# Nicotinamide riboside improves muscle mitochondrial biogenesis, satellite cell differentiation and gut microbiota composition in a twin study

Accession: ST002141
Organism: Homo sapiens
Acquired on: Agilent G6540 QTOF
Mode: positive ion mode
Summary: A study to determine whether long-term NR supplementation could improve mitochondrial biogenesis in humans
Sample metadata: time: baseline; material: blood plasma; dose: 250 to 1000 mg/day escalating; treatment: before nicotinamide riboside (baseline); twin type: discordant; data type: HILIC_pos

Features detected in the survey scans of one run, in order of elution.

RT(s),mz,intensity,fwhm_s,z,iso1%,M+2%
726,382.332,4.1e2,12,-,-,-
727,251.153,7.0e2,26,-,-,-
727,198.157,6.8e2,4,-,-,-
727,172.097,5.2e2,21,-,-,-
727,410.347,5.2e2,12,-,-,-
727,289.290,4.5e2,5,-,-,-
727,149.023,4.4e2,12,-,-,-
727,542.435,4.0e2,4,-,-,-
728,343.297,4.6e2,8,-,-,-
728,225.154,3.9e2,5,-,-,-
728,675.677,1.2e3,6,-,-,-
728,392.338,4.2e2,4,-,-,-
728,703.538,4.1e2,30,-,-,-
729,218.078,7.0e2,8,-,-,-
729,154.086,6.5e2,7,-,-,-
729,283.283,3.8e2,8,-,-,-
729,210.161,4.3e2,7,-,-,-
729,185.128,4.1e2,6,-,-,-
729,508.545,3.8e2,17,-,-,-
730,378.323,9.1e2,15,-,-,-
730,337.327,7.3e2,9,-,-,-
730,300.201,6.6e2,23,-,-,-
730,484.403,5.1e2,7,-,-,-
730,437.375,4.1e2,10,-,-,-
730,397.343,3.7e2,9,-,-,-
731,408.331,6.3e2,11,-,-,-
731,422.348,5.9e2,19,-,-,-
731,645.495,4.9e2,27,-,-,-
731,211.169,4.8e2,13,-,-,-
731,279.158,4.6e2,20,-,-,-
731,225.195,4.3e2,7,-,-,-
731,440.355,4.3e2,6,-,-,-
731,629.502,4.1e2,11,-,-,-
731,288.251,4.0e2,9,-,-,-
731,294.251,3.9e2,6,-,-,-
731,182.134,4.0e2,8,-,-,-
732,356.078,4.4e2,22,-,-,-
732,327.199,3.7e2,7,-,-,-
733,213.140,8.6e2,11,-,-,-
733,243.135,8.0e2,12,-,-,-
733,396.353,6.6e2,12,-,-,-
733,230.175,5.5e2,12,-,-,-
733,223.218,4.9e2,5,-,-,-
733,300.287,4.6e2,7,-,-,-
733,256.226,4.4e2,4,-,-,-
733,153.100,4.1e2,3,-,-,-
733,349.296,4.0e2,4,-,-,-
733,227.171,1.7e3,6,-,-,-
733,181.170,6.7e2,8,-,-,-
733,172.133,4.5e2,8,-,-,-
733,149.023,4.1e2,10,-,-,-
733,155.083,3.9e2,5,-,-,-
733,170.126,3.7e2,9,-,-,-
734,258.210,7.6e2,4,-,-,-
734,470.392,5.2e2,7,-,-,-
734,256.174,4.6e2,10,-,-,-
734,127.086,4.4e2,21,-,-,-
734,394.313,4.1e2,4,-,-,-
734,126.109,4.1e2,8,-,-,-
734,152.101,3.9e2,4,-,-,-
734,325.206,5.4e2,9,-,-,-
734,227.210,4.7e2,8,-,-,-
735,114.065,6.1e2,4,-,-,-
736,283.179,5.5e2,6,-,-,-
736,340.284,3.7e2,6,-,-,-
736,199.179,6.9e2,14,-,-,-
736,115.088,5.2e2,4,-,-,-
736,184.142,4.9e2,10,-,-,-
736,268.140,4.6e2,8,-,-,-
736,252.206,4.4e2,12,-,-,-
736,209.201,4.1e2,9,-,-,-
736,572.456,3.7e2,10,-,-,-
737,141.100,7.5e2,8,-,-,-
737,313.327,4.9e2,4,-,-,-
737,364.141,4.7e2,12,-,-,-
737,356.318,4.0e2,14,-,-,-
737,283.283,3.9e2,5,-,-,-
737,128.070,3.7e2,4,-,-,-
737,337.323,6.5e2,3,-,-,-
737,364.307,6.1e2,11,-,-,-
737,208.135,4.4e2,7,-,-,-
737,306.280,4.3e2,7,-,-,-
737,366.319,4.3e2,11,-,-,-
737,170.129,3.9e2,11,-,-,-
738,226.123,6.5e2,6,-,-,-
738,290.283,5.1e2,6,-,-,-
738,369.347,4.7e2,15,-,-,-
738,410.344,4.6e2,4,-,-,-
738,659.510,4.0e2,6,-,-,-
739,528.436,5.7e2,5,-,-,-
739,542.428,5.3e2,5,-,-,-
739,498.402,5.0e2,4,-,-,-
739,288.254,3.8e2,8,-,-,-
739,123.055,4.9e2,21,-,-,-
740,347.315,7.5e2,16,-,-,-
740,198.185,5.5e2,6,-,-,-
740,267.173,4.1e2,6,-,-,-
740,147.092,3.7e2,4,-,-,-
740,454.376,4.9e2,10,-,-,-
740,346.131,4.7e2,20,-,-,-
740,453.342,3.8e2,7,-,-,-
741,629.498,3.7e2,5,-,-,-
742,394.315,4.8e2,5,-,-,-
742,311.185,4.0e2,4,-,-,-
742,169.087,5.5e2,10,-,-,-
742,318.316,4.1e2,6,-,-,-
742,367.375,3.8e2,10,-,-,-
743,142.097,5.6e2,6,-,-,-
743,343.296,4.5e2,2,-,-,-
743,133.102,3.9e2,5,-,-,-
744,214.183,7.0e2,16,-,-,-
744,150.076,5.6e2,10,-,-,-
744,210.158,4.9e2,9,-,-,-
744,223.176,4.2e2,6,-,-,-
744,256.225,5.1e2,7,-,-,-
744,196.126,4.5e2,8,-,-,-
744,396.330,4.0e2,4,-,-,-
744,144.137,3.8e2,16,-,-,-
745,169.132,5.8e2,7,-,-,-
745,365.345,4.9e2,7,-,-,-
745,238.188,4.0e2,7,-,-,-
746,181.171,4.7e2,2,-,-,-
746,146.061,4.1e2,10,-,-,-
746,211.142,3.8e2,7,-,-,-
747,322.285,1.2e3,24,-,-,-
747,344.228,5.7e2,7,-,-,-
747,171.103,4.9e2,5,-,-,-
747,407.336,4.6e2,4,-,-,-
